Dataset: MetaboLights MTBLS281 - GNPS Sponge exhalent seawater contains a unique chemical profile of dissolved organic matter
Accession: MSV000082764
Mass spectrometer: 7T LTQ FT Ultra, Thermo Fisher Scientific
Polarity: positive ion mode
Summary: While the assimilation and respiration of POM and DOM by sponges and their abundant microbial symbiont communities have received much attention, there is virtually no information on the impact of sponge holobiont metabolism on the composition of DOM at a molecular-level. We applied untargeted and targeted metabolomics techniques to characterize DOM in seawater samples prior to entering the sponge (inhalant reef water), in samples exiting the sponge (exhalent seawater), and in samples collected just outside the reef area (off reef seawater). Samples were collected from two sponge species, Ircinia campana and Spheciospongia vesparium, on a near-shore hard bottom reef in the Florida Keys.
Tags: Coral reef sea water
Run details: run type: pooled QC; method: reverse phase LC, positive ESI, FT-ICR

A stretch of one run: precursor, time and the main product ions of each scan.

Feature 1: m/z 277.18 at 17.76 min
| mz | Int. |
| :--- | :--- |
| 175.076 | 31 |
| 177.046 | 28 |
| 189.003 | 66 |
| 203.091 | 48 |
| 213.158 | 45 |
| 217.008 | 93 |
| 220.975 | 61 |
| 231.043 | 199 |
| 232.152 | 27 |
| 233.140 | 92 |
| 235.025 | 121 |
| 241.128 | 90 |
| 245.080 | 39 |
| 249.104 | 131 |
| 258.106 | 29 |
| 259.062 | 999 |
| 259.974 | 31 |
| 262.194 | 24 |

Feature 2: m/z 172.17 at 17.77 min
| mz | Int. |
| :--- | :--- |
| 74.011 | 16 |
| 88.904 | 23 |
| 116.022 | 406 |
| 130.023 | 999 |
| 154.033 | 26 |
| 155.158 | 17 |

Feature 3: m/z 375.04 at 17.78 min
| mz | Int. |
| :--- | :--- |
| 139.049 | 85 |
| 149.166 | 40 |
| 207.231 | 42 |
| 225.129 | 93 |
| 247.039 | 904 |
| 287.239 | 38 |
| 297.147 | 49 |
| 301.127 | 43 |
| 311.209 | 47 |
| 313.284 | 58 |
| 328.183 | 51 |
| 329.115 | 164 |
| 331.190 | 60 |
| 338.236 | 50 |
| 339.136 | 172 |
| 347.233 | 53 |
| 356.207 | 275 |
| 357.104 | 999 |

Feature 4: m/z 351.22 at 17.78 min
| mz | Int. |
| :--- | :--- |
| 224.249 | 54 |
| 269.170 | 24 |
| 273.248 | 34 |
| 287.226 | 68 |
| 288.141 | 34 |
| 289.235 | 36 |
| 291.220 | 46 |
| 292.957 | 41 |
| 305.154 | 136 |
| 306.228 | 48 |
| 307.149 | 32 |
| 315.155 | 164 |
| 316.104 | 36 |
| 319.134 | 24 |
| 323.327 | 20 |
| 332.093 | 28 |
| 333.107 | 999 |
| 334.113 | 69 |

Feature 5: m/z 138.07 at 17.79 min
| mz | Int. |
| :--- | :--- |
| 56.000 | 12 |
| 68.885 | 68 |
| 82.020 | 62 |
| 93.976 | 102 |
| 94.992 | 127 |
| 96.021 | 790 |
| 96.870 | 999 |
| 109.919 | 301 |
| 111.123 | 22 |
| 120.002 | 668 |
| 121.008 | 569 |
| 123.000 | 13 |

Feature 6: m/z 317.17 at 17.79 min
| mz | Int. |
| :--- | :--- |
| 189.151 | 35 |
| 215.208 | 34 |
| 217.201 | 31 |
| 229.095 | 49 |
| 233.070 | 29 |
| 235.023 | 66 |
| 239.117 | 42 |
| 243.189 | 39 |
| 253.250 | 39 |
| 257.114 | 88 |
| 261.145 | 73 |
| 271.058 | 320 |
| 273.132 | 47 |
| 275.221 | 82 |
| 281.279 | 188 |
| 289.186 | 82 |
| 299.079 | 999 |
| 300.061 | 50 |

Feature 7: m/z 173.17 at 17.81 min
| mz | Int. |
| :--- | :--- |
| 59.903 | 56 |
| 73.958 | 24 |
| 115.980 | 449 |
| 117.035 | 327 |
| 130.058 | 864 |
| 131.033 | 999 |
| 131.840 | 120 |
| 145.052 | 21 |

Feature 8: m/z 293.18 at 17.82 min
| mz | Int. |
| :--- | :--- |
| 91.001 | 25 |
| 199.035 | 21 |
| 211.117 | 31 |
| 214.912 | 43 |
| 219.147 | 134 |
| 220.115 | 27 |
| 229.199 | 28 |
| 231.043 | 34 |
| 233.162 | 40 |
| 237.168 | 44 |
| 247.029 | 101 |
| 249.032 | 25 |
| 251.094 | 46 |
| 257.123 | 81 |
| 260.958 | 23 |
| 265.124 | 73 |
| 275.108 | 999 |
| 275.943 | 52 |

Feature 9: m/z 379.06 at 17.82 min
| mz | Int. |
| :--- | :--- |
| 159.032 | 96 |
| 201.237 | 177 |
| 235.233 | 47 |
| 251.077 | 611 |
| 252.060 | 184 |
| 277.264 | 43 |
| 315.306 | 89 |
| 319.141 | 71 |
| 321.147 | 52 |
| 332.073 | 48 |
| 333.263 | 243 |
| 335.103 | 44 |
| 343.056 | 267 |
| 347.280 | 66 |
| 351.274 | 52 |
| 360.271 | 326 |
| 361.148 | 999 |
| 361.972 | 75 |

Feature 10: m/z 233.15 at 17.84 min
| mz | Int. |
| :--- | :--- |
| 108.937 | 107 |
| 119.093 | 36 |
| 120.929 | 121 |
| 145.024 | 67 |
| 149.082 | 102 |
| 159.155 | 255 |
| 163.037 | 105 |
| 171.053 | 205 |
| 173.071 | 241 |
| 175.070 | 57 |
| 177.038 | 80 |
| 187.122 | 213 |
| 189.213 | 180 |
| 191.079 | 533 |
| 196.951 | 56 |
| 205.132 | 230 |
| 215.029 | 999 |
| 216.107 | 62 |

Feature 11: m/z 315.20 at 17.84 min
| mz | Int. |
| :--- | :--- |
| 176.872 | 29 |
| 187.069 | 40 |
| 212.915 | 33 |
| 215.162 | 29 |
| 231.010 | 29 |
| 232.920 | 42 |
| 237.137 | 39 |
| 241.132 | 105 |
| 251.218 | 50 |
| 253.112 | 31 |
| 255.245 | 62 |
| 257.148 | 48 |
| 259.065 | 55 |
| 269.108 | 194 |
| 271.160 | 63 |
| 278.831 | 40 |
| 287.168 | 106 |
| 297.070 | 999 |

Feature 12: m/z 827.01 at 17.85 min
| mz | Int. |
| :--- | :--- |
| 382.411 | 192 |
| 544.431 | 142 |
| 605.324 | 244 |
| 654.352 | 233 |
| 672.436 | 135 |
| 698.314 | 180 |
| 699.479 | 144 |
| 708.987 | 142 |
| 711.323 | 138 |
| 747.898 | 179 |
| 764.305 | 350 |
| 773.210 | 554 |
| 779.514 | 150 |
| 783.203 | 140 |
| 790.344 | 333 |
| 808.154 | 275 |
| 809.129 | 999 |
| 810.377 | 177 |

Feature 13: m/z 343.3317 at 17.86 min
| mz | Int. |
| :--- | :--- |
| 172.110 | 907 |
| 173.109 | 999 |
| 256.191 | 15 |
| 259.107 | 12 |
| 282.193 | 14 |
| 284.174 | 27 |
| 285.075 | 15 |
| 298.165 | 48 |
| 299.153 | 42 |
| 300.237 | 29 |
| 301.013 | 21 |
| 308.122 | 19 |
| 309.314 | 14 |
| 315.203 | 12 |
| 316.174 | 21 |
| 317.091 | 18 |
| 326.136 | 290 |
| 327.183 | 159 |

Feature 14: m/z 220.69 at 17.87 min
| mz | Int. |
| :--- | :--- |
| 123.122 | 73 |
| 137.018 | 87 |
| 147.017 | 102 |
| 149.118 | 77 |
| 160.996 | 170 |
| 163.142 | 107 |
| 165.080 | 69 |
| 174.210 | 90 |
| 175.039 | 251 |
| 176.153 | 125 |
| 177.098 | 193 |
| 179.153 | 216 |
| 192.182 | 108 |
| 193.035 | 323 |
| 202.072 | 658 |
| 203.000 | 999 |
| 203.982 | 338 |
| 206.025 | 137 |

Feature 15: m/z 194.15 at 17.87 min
| mz | Int. |
| :--- | :--- |
| 120.156 | 75 |
| 123.980 | 121 |
| 125.906 | 124 |
| 127.022 | 100 |
| 134.906 | 421 |
| 137.942 | 124 |
| 147.968 | 271 |
| 150.025 | 71 |
| 151.143 | 184 |
| 151.999 | 479 |
| 152.915 | 999 |
| 158.955 | 112 |
| 163.017 | 90 |
| 166.100 | 164 |
| 172.997 | 91 |
| 176.017 | 668 |
| 177.135 | 350 |
| 178.919 | 76 |

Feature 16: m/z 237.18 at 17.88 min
| mz | Int. |
| :--- | :--- |
| 109.035 | 33 |
| 123.020 | 40 |
| 147.140 | 38 |
| 149.057 | 52 |
| 153.183 | 32 |
| 159.014 | 37 |
| 162.943 | 89 |
| 165.099 | 60 |
| 167.152 | 33 |
| 177.003 | 143 |
| 181.082 | 50 |
| 191.019 | 123 |
| 193.119 | 35 |
| 195.050 | 137 |
| 201.077 | 111 |
| 209.016 | 90 |
| 219.063 | 999 |
| 220.149 | 35 |

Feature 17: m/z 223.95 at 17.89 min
| mz | Int. |
| :--- | :--- |
| 149.867 | 32 |
| 150.969 | 41 |
| 151.889 | 37 |
| 162.990 | 999 |
| 163.979 | 203 |
| 164.962 | 213 |
| 167.091 | 50 |
| 171.957 | 111 |
| 176.974 | 440 |
| 178.097 | 107 |
| 179.074 | 45 |
| 181.039 | 58 |
| 182.103 | 54 |
| 182.903 | 153 |
| 187.211 | 42 |
| 195.026 | 92 |
| 205.093 | 870 |
| 206.061 | 464 |

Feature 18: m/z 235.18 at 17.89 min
| mz | Int. |
| :--- | :--- |
| 118.983 | 30 |
| 121.072 | 49 |
| 123.081 | 23 |
| 159.115 | 26 |
| 161.180 | 33 |
| 173.208 | 26 |
| 175.122 | 116 |
| 177.102 | 52 |
| 179.033 | 304 |
| 189.091 | 120 |
| 191.115 | 73 |
| 193.123 | 71 |
| 194.043 | 20 |
| 199.153 | 53 |
| 207.013 | 108 |
| 217.007 | 999 |
| 217.974 | 48 |
| 219.957 | 54 |

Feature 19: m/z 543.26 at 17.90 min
| mz | Int. |
| :--- | :--- |
| 337.145 | 39 |
| 415.242 | 140 |
| 415.928 | 77 |
| 453.215 | 38 |
| 469.187 | 42 |
| 479.293 | 96 |
| 481.034 | 81 |
| 483.286 | 77 |
| 489.471 | 64 |
| 497.218 | 226 |
| 498.067 | 115 |
| 499.223 | 89 |
| 500.416 | 41 |
| 507.181 | 292 |
| 524.191 | 166 |
| 525.103 | 999 |
| 526.036 | 141 |
| 534.390 | 45 |

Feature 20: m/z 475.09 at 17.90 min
| mz | Int. |
| :--- | :--- |
| 317.131 | 33 |
| 329.128 | 27 |
| 347.213 | 48 |
| 387.209 | 32 |
| 393.054 | 44 |
| 403.204 | 30 |
| 410.385 | 28 |
| 411.250 | 91 |
| 413.248 | 33 |
| 415.236 | 37 |
| 428.313 | 26 |
| 429.047 | 168 |
| 431.213 | 39 |
| 438.189 | 101 |
| 439.147 | 233 |
| 456.238 | 393 |
| 457.160 | 999 |
| 458.163 | 41 |

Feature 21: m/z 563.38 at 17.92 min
| mz | Int. |
| :--- | :--- |
| 316.852 | 60 |
| 331.118 | 64 |
| 392.156 | 42 |
| 417.119 | 57 |
| 463.161 | 61 |
| 481.018 | 64 |
| 487.385 | 61 |
| 499.131 | 95 |
| 500.505 | 41 |
| 502.751 | 49 |
| 505.264 | 87 |
| 517.150 | 129 |
| 518.107 | 54 |
| 519.266 | 54 |
| 527.015 | 288 |
| 527.943 | 76 |
| 545.085 | 999 |
| 546.167 | 233 |

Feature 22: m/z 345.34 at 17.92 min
| mz | Int. |
| :--- | :--- |
| 172.107 | 146 |
| 173.122 | 223 |
| 174.067 | 105 |
| 217.099 | 35 |
| 226.185 | 555 |
| 271.186 | 35 |
| 281.139 | 37 |
| 283.184 | 32 |
| 285.143 | 90 |
| 291.238 | 42 |
| 297.174 | 35 |
| 299.124 | 148 |
| 301.196 | 54 |
| 309.054 | 145 |
| 312.957 | 29 |
| 317.055 | 53 |
| 327.039 | 999 |
| 328.313 | 49 |

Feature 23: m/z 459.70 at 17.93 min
| mz | Int. |
| :--- | :--- |
| 285.311 | 40 |
| 305.048 | 56 |
| 313.053 | 48 |
| 314.262 | 45 |
| 321.386 | 48 |
| 331.148 | 92 |
| 332.285 | 74 |
| 397.149 | 83 |
| 399.116 | 73 |
| 413.203 | 128 |
| 414.067 | 88 |
| 415.228 | 66 |
| 416.235 | 53 |
| 423.196 | 218 |
| 424.110 | 65 |
| 441.152 | 999 |
| 442.097 | 307 |
| 443.009 | 49 |

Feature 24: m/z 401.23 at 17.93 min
| mz | Int. |
| :--- | :--- |
| 221.263 | 32 |
| 253.290 | 40 |
| 273.183 | 75 |
| 309.377 | 33 |
| 315.162 | 30 |
| 317.110 | 38 |
| 337.192 | 71 |
| 339.328 | 68 |
| 341.255 | 77 |
| 355.241 | 110 |
| 356.129 | 38 |
| 357.219 | 84 |
| 359.220 | 71 |
| 365.143 | 159 |
| 373.159 | 42 |
| 383.152 | 999 |
| 384.209 | 39 |
| 387.169 | 55 |

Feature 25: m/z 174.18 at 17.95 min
| mz | Int. |
| :--- | :--- |
| 115.994 | 120 |
| 116.974 | 369 |
| 118.036 | 483 |
| 130.051 | 783 |
| 131.032 | 865 |
| 132.033 | 999 |
| 146.018 | 44 |
| 155.998 | 145 |
| 159.050 | 37 |

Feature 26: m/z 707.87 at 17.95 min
| mz | Int. |
| :--- | :--- |
| 335.062 | 138 |
| 411.264 | 105 |
| 561.058 | 162 |
| 563.207 | 254 |
| 572.311 | 133 |
| 584.922 | 120 |
| 625.763 | 109 |
| 644.811 | 114 |
| 645.476 | 131 |
| 653.136 | 164 |
| 663.386 | 365 |
| 670.527 | 200 |
| 671.336 | 229 |
| 672.012 | 326 |
| 686.842 | 126 |
| 689.315 | 999 |
| 690.094 | 582 |
| 690.779 | 332 |

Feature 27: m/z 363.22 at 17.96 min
| mz | Int. |
| :--- | :--- |
| 217.268 | 41 |
| 218.156 | 31 |
| 225.186 | 26 |
| 235.086 | 93 |
| 272.990 | 32 |
| 285.262 | 41 |
| 289.077 | 36 |
| 299.034 | 62 |
| 301.177 | 28 |
| 303.001 | 78 |
| 317.120 | 153 |
| 319.165 | 27 |
| 321.203 | 57 |
| 327.161 | 120 |
| 331.321 | 33 |
| 335.216 | 105 |
| 345.037 | 999 |
| 346.118 | 83 |

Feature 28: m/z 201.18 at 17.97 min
| mz | Int. |
| :--- | :--- |
| 83.045 | 63 |
| 94.979 | 91 |
| 97.046 | 49 |
| 108.904 | 133 |
| 114.102 | 19 |
| 119.118 | 16 |
| 123.008 | 23 |
| 145.042 | 80 |
| 155.011 | 19 |
| 157.028 | 36 |
| 159.014 | 159 |
| 159.888 | 35 |
| 165.085 | 564 |
| 169.015 | 60 |
| 173.044 | 139 |
| 174.188 | 13 |
| 183.078 | 999 |
| 186.043 | 24 |

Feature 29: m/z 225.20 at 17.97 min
| mz | Int. |
| :--- | :--- |
| 83.004 | 38 |
| 94.998 | 18 |
| 99.938 | 999 |
| 108.932 | 20 |
| 142.989 | 66 |
| 165.084 | 75 |
| 166.118 | 18 |
| 167.179 | 18 |
| 169.070 | 27 |
| 179.121 | 65 |
| 181.163 | 16 |
| 183.082 | 54 |
| 183.952 | 25 |
| 189.012 | 32 |
| 197.074 | 55 |
| 207.065 | 347 |
| 208.136 | 22 |
| 210.230 | 30 |

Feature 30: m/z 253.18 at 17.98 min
| mz | Int. |
| :--- | :--- |
| 124.957 | 40 |
| 147.089 | 27 |
| 148.990 | 30 |
| 183.052 | 28 |
| 189.167 | 33 |
| 193.085 | 40 |
| 195.104 | 45 |
| 196.977 | 64 |
| 207.040 | 104 |
| 209.077 | 30 |
| 210.036 | 27 |
| 211.245 | 77 |
| 217.186 | 68 |
| 221.073 | 34 |
| 225.164 | 96 |
| 235.044 | 999 |
| 236.026 | 31 |
| 237.188 | 30 |

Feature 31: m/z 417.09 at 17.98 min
| mz | Int. |
| :--- | :--- |
| 182.913 | 26 |
| 289.309 | 36 |
| 290.246 | 26 |
| 323.125 | 33 |
| 353.118 | 48 |
| 371.157 | 66 |
| 372.928 | 30 |
| 374.271 | 26 |
| 380.166 | 24 |
| 381.221 | 86 |
| 387.013 | 119 |
| 388.038 | 38 |
| 398.095 | 123 |
| 399.132 | 425 |
| 400.056 | 28 |
| 401.096 | 45 |
| 402.095 | 999 |
| 403.053 | 226 |

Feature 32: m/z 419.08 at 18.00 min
| mz | Int. |
| :--- | :--- |
| 243.203 | 26 |
| 291.094 | 269 |
| 355.073 | 36 |
| 359.203 | 32 |
| 373.071 | 91 |
| 374.068 | 23 |
| 375.240 | 35 |
| 376.041 | 28 |
| 376.953 | 28 |
| 383.065 | 88 |
| 387.122 | 26 |
| 389.062 | 89 |
| 400.170 | 92 |
| 401.151 | 407 |
| 402.259 | 30 |
| 403.070 | 127 |
| 404.055 | 999 |
| 405.076 | 248 |

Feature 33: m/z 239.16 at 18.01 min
| mz | Int. |
| :--- | :--- |
| 112.995 | 38 |
| 133.048 | 53 |
| 160.904 | 40 |
| 164.990 | 47 |
| 169.122 | 26 |
| 175.117 | 46 |
| 179.034 | 176 |
| 181.111 | 32 |
| 183.043 | 66 |
| 193.048 | 138 |
| 195.130 | 20 |
| 196.979 | 128 |
| 203.178 | 169 |
| 211.013 | 130 |
| 218.081 | 21 |
| 221.028 | 999 |
| 222.105 | 21 |
| 224.197 | 34 |

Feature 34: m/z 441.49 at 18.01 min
| mz | Int. |
| :--- | :--- |
| 314.122 | 73 |
| 349.261 | 35 |
| 367.130 | 41 |
| 377.242 | 39 |
| 379.072 | 58 |
| 381.309 | 65 |
| 387.172 | 67 |
| 395.087 | 101 |
| 395.835 | 46 |
| 396.343 | 76 |
| 397.279 | 143 |
| 405.160 | 240 |
| 406.231 | 61 |
| 409.383 | 38 |
| 413.182 | 48 |
| 419.049 | 83 |
| 423.072 | 999 |
| 423.983 | 309 |

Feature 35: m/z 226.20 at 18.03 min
| mz | Int. |
| :--- | :--- |
| 82.929 | 53 |
| 84.056 | 30 |
| 99.965 | 999 |
| 100.921 | 812 |
| 143.052 | 95 |
| 144.038 | 94 |
| 156.092 | 28 |
| 166.136 | 25 |
| 166.933 | 17 |
| 170.076 | 19 |
| 179.964 | 62 |
| 182.216 | 20 |
| 184.786 | 47 |
| 190.196 | 17 |
| 198.121 | 102 |
| 208.019 | 285 |
| 209.052 | 71 |
| 217.064 | 16 |

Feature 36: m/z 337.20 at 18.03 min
| mz | Int. |
| :--- | :--- |
| 121.019 | 36 |
| 123.055 | 70 |
| 190.993 | 139 |
| 209.127 | 48 |
| 249.187 | 34 |
| 258.960 | 32 |
| 263.128 | 33 |
| 273.124 | 72 |
| 277.144 | 63 |
| 279.257 | 35 |
| 291.175 | 130 |
| 292.258 | 44 |
| 293.249 | 42 |
| 301.070 | 175 |
| 305.100 | 67 |
| 309.223 | 40 |
| 319.075 | 999 |
| 320.220 | 54 |

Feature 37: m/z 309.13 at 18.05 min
| mz | Int. |
| :--- | :--- |
| 175.126 | 26 |
| 181.035 | 31 |
| 225.004 | 43 |
| 235.131 | 43 |
| 245.030 | 37 |
| 249.207 | 65 |
| 251.167 | 46 |
| 262.131 | 26 |
| 263.060 | 203 |
| 263.996 | 49 |
| 265.108 | 53 |
| 267.178 | 29 |
| 272.254 | 28 |
| 273.050 | 149 |
| 277.200 | 41 |
| 281.117 | 92 |
| 290.170 | 123 |
| 291.063 | 999 |

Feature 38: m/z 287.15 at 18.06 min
| mz | Int. |
| :--- | :--- |
| 112.974 | 73 |
| 187.161 | 26 |
| 197.098 | 52 |
| 201.111 | 36 |
| 213.187 | 48 |
| 217.214 | 34 |
| 227.075 | 82 |
| 229.159 | 24 |
| 231.003 | 55 |
| 241.109 | 131 |
| 242.198 | 32 |
| 243.275 | 28 |
| 245.219 | 49 |
| 251.074 | 63 |
| 254.992 | 165 |
| 259.149 | 78 |
| 268.229 | 37 |
| 269.057 | 999 |

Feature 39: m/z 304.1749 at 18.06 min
| mz | Int. |
| :--- | :--- |
| 112.975 | 789 |
| 161.080 | 16 |
| 211.980 | 16 |
| 220.225 | 18 |
| 230.939 | 16 |
| 233.175 | 23 |
| 257.060 | 23 |
| 258.254 | 62 |
| 259.100 | 43 |
| 260.021 | 17 |
| 261.125 | 17 |
| 267.244 | 18 |
| 268.241 | 21 |
| 273.199 | 17 |
| 283.190 | 20 |
| 285.214 | 80 |
| 286.175 | 358 |
| 286.851 | 999 |

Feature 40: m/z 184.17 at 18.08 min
| mz | Int. |
| :--- | :--- |
| 68.983 | 24 |
| 70.073 | 46 |
| 70.908 | 45 |
| 85.923 | 999 |
| 100.101 | 28 |
| 102.032 | 33 |
| 110.056 | 53 |
| 112.035 | 750 |
| 123.996 | 53 |
| 124.878 | 21 |
| 128.048 | 152 |
| 142.107 | 307 |
| 142.916 | 30 |
| 156.155 | 58 |
| 162.913 | 54 |
| 166.150 | 390 |
| 167.153 | 52 |
| 171.922 | 30 |

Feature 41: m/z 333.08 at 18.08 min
| mz | Int. |
| :--- | :--- |
| 245.137 | 41 |
| 255.246 | 48 |
| 269.118 | 39 |
| 271.157 | 126 |
| 273.005 | 73 |
| 287.085 | 226 |
| 289.149 | 56 |
| 297.079 | 182 |
| 304.109 | 33 |
| 305.024 | 123 |
| 314.093 | 227 |
| 315.142 | 999 |
| 316.120 | 42 |

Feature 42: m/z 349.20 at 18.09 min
| mz | Int. |
| :--- | :--- |
| 220.959 | 35 |
| 222.216 | 25 |
| 246.972 | 21 |
| 259.182 | 21 |
| 275.145 | 34 |
| 285.116 | 31 |
| 287.219 | 22 |
| 289.149 | 43 |
| 291.079 | 23 |
| 295.220 | 41 |
| 303.065 | 145 |
| 304.124 | 30 |
| 305.059 | 36 |
| 313.174 | 143 |
| 321.284 | 48 |
| 330.251 | 25 |
| 331.125 | 999 |
| 332.028 | 45 |

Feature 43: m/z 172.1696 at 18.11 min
| mz | Int. |
| :--- | :--- |
| 59.874 | 36 |
| 115.988 | 358 |
| 130.072 | 999 |

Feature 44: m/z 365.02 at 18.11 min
| mz | Int. |
| :--- | :--- |
| 107.035 | 54 |
| 125.004 | 207 |
| 195.072 | 41 |
| 202.008 | 78 |
| 220.135 | 120 |
| 237.002 | 63 |
| 248.151 | 126 |
| 249.133 | 43 |
| 301.204 | 68 |
| 304.943 | 48 |
| 306.897 | 196 |
| 319.061 | 145 |
| 321.203 | 49 |
| 322.938 | 109 |
| 329.043 | 277 |
| 346.279 | 379 |
| 347.083 | 999 |
| 348.020 | 61 |

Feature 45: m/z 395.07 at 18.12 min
| mz | Int. |
| :--- | :--- |
| 135.026 | 58 |
| 146.987 | 68 |
| 151.165 | 53 |
| 162.092 | 44 |
| 163.093 | 73 |
| 169.002 | 84 |
| 189.221 | 68 |
| 189.942 | 41 |
| 218.083 | 51 |
| 267.102 | 999 |
| 317.228 | 41 |
| 331.173 | 51 |
| 335.122 | 45 |
| 349.135 | 121 |
| 351.252 | 67 |
| 359.175 | 66 |
| 376.084 | 94 |
| 377.071 | 570 |

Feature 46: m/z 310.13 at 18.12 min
| mz | Int. |
| :--- | :--- |
| 149.155 | 41 |
| 207.193 | 35 |
| 209.227 | 43 |
| 223.139 | 40 |
| 235.170 | 47 |
| 236.997 | 43 |
| 247.260 | 57 |
| 249.225 | 60 |
| 250.262 | 110 |
| 251.271 | 64 |
| 263.155 | 116 |
| 264.145 | 170 |
| 265.113 | 178 |
| 274.187 | 117 |
| 291.223 | 419 |
| 292.038 | 999 |
| 293.178 | 276 |
| 295.102 | 76 |

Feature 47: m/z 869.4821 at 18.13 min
| mz | Int. |
| :--- | :--- |
| 399.185 | 102 |
| 454.009 | 76 |
| 471.862 | 49 |
| 539.498 | 41 |
| 605.384 | 64 |
| 613.490 | 64 |
| 631.274 | 68 |
| 636.331 | 65 |
| 647.185 | 149 |
| 655.405 | 194 |
| 664.353 | 229 |
| 673.315 | 160 |
| 708.469 | 40 |
| 833.209 | 104 |
| 834.411 | 118 |
| 841.514 | 151 |
| 851.326 | 999 |
| 852.197 | 132 |

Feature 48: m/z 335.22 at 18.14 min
| mz | Int. |
| :--- | :--- |
| 165.169 | 26 |
| 205.055 | 55 |
| 207.208 | 34 |
| 216.924 | 25 |
| 245.102 | 32 |
| 257.063 | 65 |
| 261.020 | 68 |
| 271.099 | 70 |
| 273.236 | 41 |
| 275.208 | 52 |
| 281.268 | 57 |
| 289.161 | 277 |
| 291.150 | 53 |
| 299.083 | 216 |
| 303.075 | 41 |
| 307.189 | 70 |
| 317.064 | 999 |
| 318.061 | 59 |

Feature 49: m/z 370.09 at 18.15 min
| mz | Int. |
| :--- | :--- |
| 138.980 | 773 |
| 243.041 | 96 |
| 246.291 | 59 |
| 255.245 | 60 |
| 283.142 | 84 |
| 309.211 | 114 |
| 315.186 | 70 |
| 323.124 | 127 |
| 324.092 | 99 |
| 325.136 | 184 |
| 326.367 | 132 |
| 333.169 | 98 |
| 334.206 | 116 |
| 335.095 | 64 |
| 338.190 | 111 |
| 351.062 | 808 |
| 352.121 | 999 |
| 353.038 | 387 |

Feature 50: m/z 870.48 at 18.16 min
| mz | Int. |
| :--- | :--- |
| 451.120 | 52 |
| 454.465 | 58 |
| 468.269 | 80 |
| 605.467 | 116 |
| 647.224 | 123 |
| 648.283 | 110 |
| 655.521 | 86 |
| 664.204 | 117 |
| 665.409 | 72 |
| 673.379 | 82 |
| 674.473 | 112 |
| 823.803 | 59 |
| 833.890 | 49 |
| 834.513 | 51 |
| 835.211 | 141 |
| 842.579 | 61 |
| 851.349 | 430 |
| 852.278 | 999 |

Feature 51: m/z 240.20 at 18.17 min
| mz | Int. |
| :--- | :--- |
| 95.032 | 13 |
| 110.951 | 34 |
| 120.997 | 12 |
| 128.019 | 221 |
| 129.981 | 999 |
| 140.985 | 13 |
| 180.831 | 10 |
| 187.139 | 105 |
| 198.251 | 16 |
| 204.220 | 17 |
| 205.107 | 43 |
| 212.197 | 22 |
| 222.089 | 173 |
| 223.054 | 280 |

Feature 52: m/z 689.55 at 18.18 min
| mz | Int. |
| :--- | :--- |
| 317.320 | 58 |
| 369.117 | 79 |
| 449.019 | 62 |
| 475.811 | 93 |
| 491.808 | 69 |
| 561.243 | 91 |
| 562.235 | 102 |
| 583.344 | 68 |
| 609.292 | 89 |
| 625.126 | 81 |
| 643.022 | 65 |
| 644.125 | 89 |
| 645.177 | 157 |
| 653.274 | 176 |
| 654.036 | 69 |
| 671.092 | 999 |
| 671.938 | 162 |
| 680.463 | 71 |

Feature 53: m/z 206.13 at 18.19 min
| mz | Int. |
| :--- | :--- |
| 80.901 | 80 |
| 93.020 | 64 |
| 94.912 | 79 |
| 99.951 | 47 |
| 106.980 | 166 |
| 109.127 | 81 |
| 110.990 | 66 |
| 113.976 | 116 |
| 134.964 | 919 |
| 150.049 | 68 |
| 153.012 | 999 |
| 160.108 | 50 |
| 160.832 | 28 |
| 164.098 | 105 |
| 170.179 | 630 |
| 178.085 | 78 |
| 187.984 | 326 |
| 189.042 | 78 |

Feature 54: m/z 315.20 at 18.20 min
| mz | Int. |
| :--- | :--- |
| 159.004 | 34 |
| 171.085 | 22 |
| 204.982 | 25 |
| 215.159 | 23 |
| 233.243 | 20 |
| 237.250 | 28 |
| 241.129 | 79 |
| 245.040 | 20 |
| 251.226 | 67 |
| 255.195 | 60 |
| 256.778 | 19 |
| 269.194 | 105 |
| 271.160 | 45 |
| 273.276 | 51 |
| 279.197 | 176 |
| 287.050 | 59 |
| 297.130 | 999 |
| 298.045 | 23 |

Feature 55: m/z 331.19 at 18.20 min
| mz | Int. |
| :--- | :--- |
| 175.192 | 22 |
| 189.092 | 31 |
| 203.107 | 34 |
| 215.080 | 25 |
| 231.142 | 24 |
| 257.206 | 45 |
| 259.225 | 30 |
| 267.102 | 52 |
| 269.220 | 59 |
| 271.181 | 69 |
| 277.300 | 28 |
| 285.132 | 141 |
| 287.173 | 51 |
| 295.224 | 115 |
| 299.104 | 33 |
| 303.040 | 25 |
| 313.019 | 999 |
| 314.072 | 29 |

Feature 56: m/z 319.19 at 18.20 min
| mz | Int. |
| :--- | :--- |
| 163.086 | 23 |
| 191.182 | 39 |
| 201.140 | 19 |
| 203.168 | 28 |
| 207.085 | 20 |
| 241.273 | 17 |
| 245.097 | 36 |
| 255.199 | 37 |
| 257.195 | 22 |
| 258.945 | 46 |
| 261.166 | 28 |
| 263.072 | 37 |
| 273.216 | 130 |
| 275.101 | 26 |
| 283.181 | 136 |
| 291.107 | 32 |
| 301.109 | 999 |
| 302.025 | 25 |

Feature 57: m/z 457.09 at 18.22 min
| mz | Int. |
| :--- | :--- |
| 259.116 | 52 |
| 282.948 | 38 |
| 293.191 | 92 |
| 311.216 | 93 |
| 315.124 | 41 |
| 329.108 | 200 |
| 384.246 | 72 |
| 393.249 | 78 |
| 397.154 | 52 |
| 411.125 | 103 |
| 412.943 | 91 |
| 420.197 | 134 |
| 421.148 | 241 |
| 427.179 | 38 |
| 429.327 | 43 |
| 438.292 | 308 |
| 439.143 | 999 |
| 440.130 | 60 |

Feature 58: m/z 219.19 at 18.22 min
| mz | Int. |
| :--- | :--- |
| 121.006 | 110 |
| 122.929 | 96 |
| 135.081 | 78 |
| 145.121 | 108 |
| 148.937 | 149 |
| 159.054 | 287 |
| 161.136 | 244 |
| 163.043 | 169 |
| 173.077 | 310 |
| 174.046 | 87 |
| 175.137 | 221 |
| 177.121 | 558 |
| 178.001 | 116 |
| 191.095 | 255 |
| 201.109 | 999 |
| 202.034 | 200 |
| 203.108 | 658 |
| 204.189 | 73 |

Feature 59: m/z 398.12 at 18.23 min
| mz | Int. |
| :--- | :--- |
| 138.941 | 223 |
| 277.259 | 44 |
| 293.090 | 35 |
| 304.943 | 47 |
| 335.146 | 99 |
| 338.410 | 67 |
| 340.092 | 40 |
| 352.229 | 139 |
| 353.210 | 101 |
| 354.178 | 92 |
| 362.350 | 94 |
| 363.067 | 52 |
| 368.160 | 65 |
| 369.116 | 35 |
| 370.189 | 51 |
| 379.136 | 274 |
| 380.016 | 999 |
| 381.069 | 174 |

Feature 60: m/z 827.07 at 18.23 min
| mz | Int. |
| :--- | :--- |
| 509.413 | 142 |
| 532.634 | 125 |
| 545.161 | 156 |
| 586.775 | 206 |
| 664.160 | 154 |
| 698.441 | 165 |
| 699.330 | 152 |
| 723.298 | 117 |
| 724.312 | 176 |
| 746.071 | 178 |
| 762.720 | 115 |
| 782.363 | 424 |
| 783.159 | 278 |
| 790.211 | 393 |
| 791.228 | 280 |
| 800.059 | 238 |
| 808.282 | 307 |
| 809.127 | 999 |

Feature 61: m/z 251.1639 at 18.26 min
| mz | Int. |
| :--- | :--- |
| 123.153 | 31 |
| 134.984 | 31 |
| 158.985 | 29 |
| 163.159 | 34 |
| 165.179 | 35 |
| 186.969 | 58 |
| 189.117 | 69 |
| 191.083 | 71 |
| 193.030 | 59 |
| 195.168 | 40 |
| 201.025 | 75 |
| 205.081 | 128 |
| 207.086 | 44 |
| 209.073 | 93 |
| 215.204 | 85 |
| 223.243 | 39 |
| 233.001 | 999 |
| 234.113 | 34 |

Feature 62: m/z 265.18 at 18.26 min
| mz | Int. |
| :--- | :--- |
| 99.940 | 329 |
| 137.078 | 31 |
| 147.017 | 48 |
| 173.073 | 29 |
| 177.107 | 58 |
| 187.075 | 118 |
| 191.096 | 31 |
| 201.142 | 72 |
| 205.074 | 135 |
| 207.151 | 67 |
| 209.202 | 53 |
| 219.014 | 116 |
| 221.083 | 48 |
| 223.183 | 49 |
| 223.972 | 25 |
| 229.103 | 126 |
| 237.117 | 73 |
| 247.057 | 999 |

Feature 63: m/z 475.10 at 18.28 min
| mz | Int. |
| :--- | :--- |
| 329.103 | 55 |
| 347.143 | 118 |
| 399.492 | 33 |
| 411.153 | 114 |
| 412.325 | 74 |
| 413.206 | 38 |
| 415.078 | 85 |
| 421.290 | 40 |
| 428.345 | 41 |
| 429.125 | 111 |
| 430.220 | 91 |
| 431.072 | 51 |
| 435.111 | 46 |
| 438.149 | 78 |
| 439.089 | 297 |
| 456.169 | 442 |
| 457.138 | 999 |
| 458.006 | 33 |

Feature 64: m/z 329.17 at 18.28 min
| mz | Int. |
| :--- | :--- |
| 157.134 | 32 |
| 175.096 | 32 |
| 181.043 | 27 |
| 192.821 | 38 |
| 228.992 | 30 |
| 255.110 | 46 |
| 265.217 | 38 |
| 267.122 | 47 |
| 269.147 | 77 |
| 270.214 | 32 |
| 283.137 | 163 |
| 284.110 | 44 |
| 285.173 | 69 |
| 287.107 | 48 |
| 293.099 | 292 |
| 301.183 | 75 |
| 311.127 | 999 |
| 312.263 | 44 |

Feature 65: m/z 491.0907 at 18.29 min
| mz | Int. |
| :--- | :--- |
| 253.182 | 44 |
| 327.077 | 81 |
| 337.146 | 130 |
| 345.134 | 219 |
| 363.035 | 112 |
| 398.055 | 82 |
| 427.107 | 162 |
| 429.332 | 77 |
| 430.298 | 179 |
| 431.100 | 70 |
| 445.028 | 228 |
| 445.869 | 98 |
| 447.371 | 82 |
| 454.200 | 79 |
| 455.113 | 289 |
| 472.160 | 316 |
| 473.057 | 999 |
| 474.041 | 67 |

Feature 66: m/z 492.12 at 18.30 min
| mz | Int. |
| :--- | :--- |
| 275.331 | 75 |
| 337.114 | 104 |
| 346.158 | 91 |
| 364.234 | 81 |
| 392.274 | 214 |
| 399.225 | 99 |
| 427.330 | 51 |
| 428.138 | 53 |
| 429.175 | 105 |
| 437.370 | 99 |
| 447.203 | 266 |
| 456.415 | 399 |
| 457.157 | 132 |
| 463.952 | 58 |
| 473.239 | 259 |
| 474.242 | 999 |
| 475.180 | 272 |
| 483.541 | 54 |

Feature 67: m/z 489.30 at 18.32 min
| mz | Int. |
| :--- | :--- |
| 361.208 | 190 |
| 369.238 | 46 |
| 371.250 | 99 |
| 397.269 | 81 |
| 415.221 | 119 |
| 425.104 | 129 |
| 426.048 | 47 |
| 427.340 | 68 |
| 429.237 | 600 |
| 430.234 | 168 |
| 443.111 | 149 |
| 443.931 | 50 |
| 445.185 | 74 |
| 453.200 | 226 |
| 459.151 | 50 |
| 470.250 | 78 |
| 471.075 | 999 |
| 472.127 | 140 |

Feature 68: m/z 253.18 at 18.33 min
| mz | Int. |
| :--- | :--- |
| 109.047 | 18 |
| 133.056 | 16 |
| 142.968 | 30 |
| 147.129 | 19 |
| 165.175 | 22 |
| 175.113 | 26 |
| 179.083 | 20 |
| 189.162 | 51 |
| 193.021 | 582 |
| 195.096 | 29 |
| 197.069 | 46 |
| 203.237 | 34 |
| 207.033 | 258 |
| 209.083 | 19 |
| 211.064 | 69 |
| 217.071 | 65 |
| 225.183 | 35 |
| 235.076 | 999 |

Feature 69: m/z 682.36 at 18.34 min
| mz | Int. |
| :--- | :--- |
| 471.094 | 131 |
| 526.441 | 189 |
| 539.173 | 187 |
| 554.273 | 161 |
| 575.598 | 171 |
| 591.559 | 147 |
| 602.220 | 302 |
| 619.335 | 300 |
| 620.473 | 152 |
| 622.867 | 156 |
| 636.408 | 167 |
| 637.674 | 145 |
| 647.376 | 261 |
| 663.291 | 146 |
| 663.918 | 999 |
| 664.523 | 384 |
| 665.236 | 490 |
| 672.705 | 214 |

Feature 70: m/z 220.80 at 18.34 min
| mz | Int. |
| :--- | :--- |
| 94.011 | 41 |
| 136.040 | 44 |
| 137.057 | 69 |
| 150.915 | 59 |
| 160.974 | 111 |
| 163.071 | 124 |
| 165.180 | 89 |
| 175.095 | 169 |
| 176.143 | 43 |
| 177.058 | 113 |
| 178.048 | 145 |
| 179.135 | 122 |
| 185.125 | 45 |
| 191.099 | 41 |
| 192.192 | 80 |
| 193.180 | 161 |
| 202.076 | 476 |
| 203.031 | 999 |

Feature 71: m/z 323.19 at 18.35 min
| mz | Int. |
| :--- | :--- |
| 195.085 | 23 |
| 206.876 | 33 |
| 243.010 | 30 |
| 245.132 | 30 |
| 249.151 | 40 |
| 251.040 | 31 |
| 259.090 | 52 |
| 261.081 | 45 |
| 263.241 | 83 |
| 267.263 | 23 |
| 277.199 | 122 |
| 279.166 | 37 |
| 287.119 | 129 |
| 291.161 | 34 |
| 292.995 | 23 |
| 294.958 | 25 |
| 305.106 | 999 |
| 306.249 | 34 |

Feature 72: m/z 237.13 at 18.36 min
| mz | Int. |
| :--- | :--- |
| 149.001 | 56 |
| 163.015 | 47 |
| 164.980 | 72 |
| 167.039 | 77 |
| 176.984 | 999 |
| 181.019 | 28 |
| 182.915 | 17 |
| 185.068 | 27 |
| 186.060 | 177 |
| 191.007 | 463 |
| 193.009 | 15 |
| 195.119 | 26 |
| 195.891 | 14 |
| 201.162 | 32 |
| 205.231 | 16 |
| 209.157 | 63 |
| 219.094 | 836 |
| 219.993 | 20 |

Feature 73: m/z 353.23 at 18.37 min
| mz | Int. |
| :--- | :--- |
| 223.113 | 50 |
| 251.075 | 62 |
| 267.153 | 37 |
| 271.168 | 40 |
| 293.239 | 61 |
| 295.311 | 41 |
| 299.123 | 49 |
| 307.054 | 178 |
| 309.345 | 45 |
| 311.294 | 37 |
| 315.141 | 44 |
| 317.154 | 223 |
| 318.201 | 45 |
| 321.091 | 40 |
| 325.044 | 58 |
| 334.133 | 104 |
| 335.052 | 999 |
| 336.144 | 127 |

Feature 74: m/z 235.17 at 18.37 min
| mz | Int. |
| :--- | :--- |
| 82.923 | 58 |
| 147.021 | 52 |
| 149.127 | 75 |
| 151.041 | 53 |
| 153.067 | 42 |
| 159.011 | 43 |
| 165.184 | 43 |
| 175.124 | 143 |
| 177.182 | 102 |
| 179.105 | 503 |
| 189.146 | 97 |
| 191.116 | 69 |
| 193.089 | 182 |
| 199.136 | 113 |
| 207.075 | 95 |
| 217.133 | 999 |
| 218.130 | 54 |
| 235.169 | 397 |
